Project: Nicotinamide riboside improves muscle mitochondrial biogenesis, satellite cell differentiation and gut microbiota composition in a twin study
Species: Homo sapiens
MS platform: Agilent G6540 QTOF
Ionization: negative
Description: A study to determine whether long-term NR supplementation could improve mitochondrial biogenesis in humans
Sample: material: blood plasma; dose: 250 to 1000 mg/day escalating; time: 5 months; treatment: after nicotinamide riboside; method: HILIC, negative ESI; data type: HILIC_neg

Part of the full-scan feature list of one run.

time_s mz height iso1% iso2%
695 298.998 9.6e2 - -
695 284.996 8.1e2 - -
696 456.995 1.3e3 - -
696 420.996 1.3e3 - -
696 410.996 1.2e3 - -
696 444.994 1.1e3 - -
696 718.995 1.0e3 - -
697 280.991 1.3e3 - -
697 827.004 1.0e3 - -
697 291.004 9.8e2 - -
697 864.996 9.5e2 - -
697 847.012 9.3e2 - -
697 918.998 8.6e2 - -
697 881.006 8.3e2 - -
697 322.994 1.3e3 - -
697 503.002 1.2e3 - -
697 708.998 1.2e3 - -
697 316.999 1.0e3 - -
698 460.996 1.3e3 - -
698 346.996 1.1e3 - -
698 690.998 1.1e3 - -
698 286.989 1.0e3 - -
698 853.010 9.7e2 - -
698 1115.015 8.2e2 - -
698 915.012 8.2e2 - -
698 562.999 1.3e3 - -
698 226.992 1.3e3 - -
698 600.998 1.2e3 - -
698 877.007 1.1e3 - -
698 666.999 1.1e3 - -
698 336.987 1.0e3 - -
698 793.003 1.0e3 - -
698 692.999 9.8e2 - -
698 242.990 9.7e2 - -
698 757.008 9.4e2 - -
698 240.988 9.0e2 - -
699 482.999 1.2e3 - -
699 464.994 1.2e3 - -
699 625.004 1.2e3 - -
699 835.004 9.7e2 - -
699 939.009 8.7e2 - -
699 247.000 8.7e2 - -
700 650.995 1.2e3 - -
700 771.000 1.2e3 - -
700 619.002 1.1e3 - -
700 556.993 1.1e3 - -
700 738.995 1.1e3 - -
700 871.011 8.6e2 - -
700 733.011 8.5e2 - -
700 595.002 1.2e3 - -
700 659.002 1.2e3 - -
700 254.991 1.0e3 - -
700 927.006 8.9e2 - -
700 224.996 8.8e2 - -
700 941.011 8.1e2 - -
701 679.000 1.3e3 - -
701 606.998 1.3e3 - -
701 262.994 1.3e3 - -
701 785.006 1.2e3 - -
701 342.993 1.2e3 - -
701 516.994 1.2e3 - -
701 526.994 1.1e3 - -
701 727.003 1.0e3 - -
701 371.000 9.9e2 - -
701 811.006 9.5e2 - -
701 252.988 8.5e2 - -
702 663.000 1.2e3 - -
702 532.997 1.2e3 - -
702 328.999 9.2e2 - -
702 1081.008 8.2e2 - -
702 1005.007 8.1e2 - -
702 623.000 1.2e3 - -
702 446.997 1.2e3 - -
702 620.995 1.2e3 - -
702 448.990 9.4e2 - -
702 879.006 8.8e2 - -
702 766.997 8.8e2 - -
702 937.005 8.4e2 - -
703 777.005 1.2e3 - -
703 481.000 1.1e3 - -
703 322.990 1.1e3 - -
703 688.995 8.3e2 - -
703 306.997 1.2e3 - -
703 545.002 1.2e3 - -
703 456.993 1.1e3 - -
703 747.005 9.9e2 - -
703 883.002 8.5e2 - -
703 1053.015 8.3e2 - -
704 713.001 1.1e3 - -
704 661.000 1.1e3 - -
704 560.998 1.0e3 - -
704 272.995 8.9e2 - -
704 863.011 8.4e2 - -
705 392.991 1.3e3 - -
705 544.994 1.2e3 - -
705 372.998 1.2e3 - -
705 258.999 1.1e3 - -
705 463.001 1.1e3 - -
705 799.002 1.1e3 - -
705 731.007 1.0e3 - -
705 818.995 9.1e2 - -
705 209.005 8.6e2 - -
705 348.993 1.2e3 - -
705 510.998 1.2e3 - -
705 562.994 1.2e3 - -
705 274.991 1.1e3 - -
705 951.006 9.8e2 - -
705 795.006 9.2e2 - -
705 666.994 8.9e2 - -
706 542.993 1.2e3 - -
706 402.994 1.2e3 - -
706 316.995 1.1e3 - -
706 703.008 1.0e3 - -
706 691.006 1.0e3 - -
706 278.989 9.7e2 - -
706 869.005 9.0e2 - -
706 973.008 8.9e2 - -
706 853.008 8.2e2 - -
706 414.999 1.2e3 - -
706 236.981 1.2e3 - -
706 364.992 1.1e3 - -
706 891.004 9.7e2 - -
706 642.995 9.5e2 - -
706 885.007 9.3e2 - -
706 216.992 8.2e2 - -
707 729.004 1.2e3 - -
707 384.999 1.2e3 - -
707 526.992 1.0e3 - -
707 240.992 1.0e3 - -
708 442.994 1.3e3 - -
708 298.996 1.3e3 - -
708 488.998 1.1e3 - -
708 333.001 1.0e3 - -
708 857.003 1.0e3 - -
708 192.991 9.8e2 - -
708 983.013 9.1e2 - -
708 754.996 9.0e2 - -
708 831.012 1.1e3 - -
708 304.996 9.4e2 - -
708 1021.012 8.4e2 - -
709 618.995 1.2e3 - -
709 815.004 9.3e2 - -
709 735.007 9.0e2 - -
709 242.988 8.7e2 - -
709 266.990 8.3e2 - -
709 667.001 1.2e3 - -
709 663.002 1.2e3 - -
709 751.002 1.2e3 - -
709 594.994 1.1e3 - -
709 685.006 1.1e3 - -
709 797.004 1.1e3 - -
709 578.994 1.1e3 - -
709 859.007 9.8e2 - -
709 346.991 9.7e2 - -
709 476.997 9.7e2 - -
709 119.036 9.6e2 - -
709 286.983 9.6e2 - -
709 844.999 9.1e2 - -
709 250.991 8.9e2 - -
709 723.011 8.7e2 - -
709 959.009 8.4e2 - -
710 292.988 1.3e3 - -
710 741.001 1.3e3 - -
710 450.999 1.3e3 - -
710 524.997 1.3e3 - -
710 352.991 1.2e3 - -
710 362.993 1.1e3 - -
710 246.999 1.1e3 - -
710 817.007 1.0e3 - -
710 923.007 9.0e2 - -
711 538.996 1.3e3 - -
711 312.992 1.2e3 - -
711 336.992 1.1e3 - -
711 280.990 1.0e3 - -
711 223.000 9.6e2 - -
711 476.990 1.2e3 - -
711 823.004 1.0e3 - -
711 573.004 1.0e3 - -
711 773.011 8.6e2 - -
711 991.008 8.2e2 - -
712 380.995 1.2e3 - -
712 262.995 1.1e3 - -
712 813.004 1.0e3 - -
713 322.996 1.3e3 - -
713 388.994 1.3e3 - -
713 879.015 1.1e3 - -
713 847.005 9.1e2 - -
713 579.004 1.3e3 - -
713 687.002 1.2e3 - -
713 719.004 1.2e3 - -
713 695.001 1.2e3 - -
713 450.992 1.1e3 - -
713 664.995 1.0e3 - -
713 526.998 1.0e3 - -
713 913.007 9.5e2 - -
713 252.989 9.0e2 - -
713 825.001 8.3e2 - -
714 598.998 1.3e3 - -
714 722.999 1.3e3 - -
714 717.000 1.2e3 - -
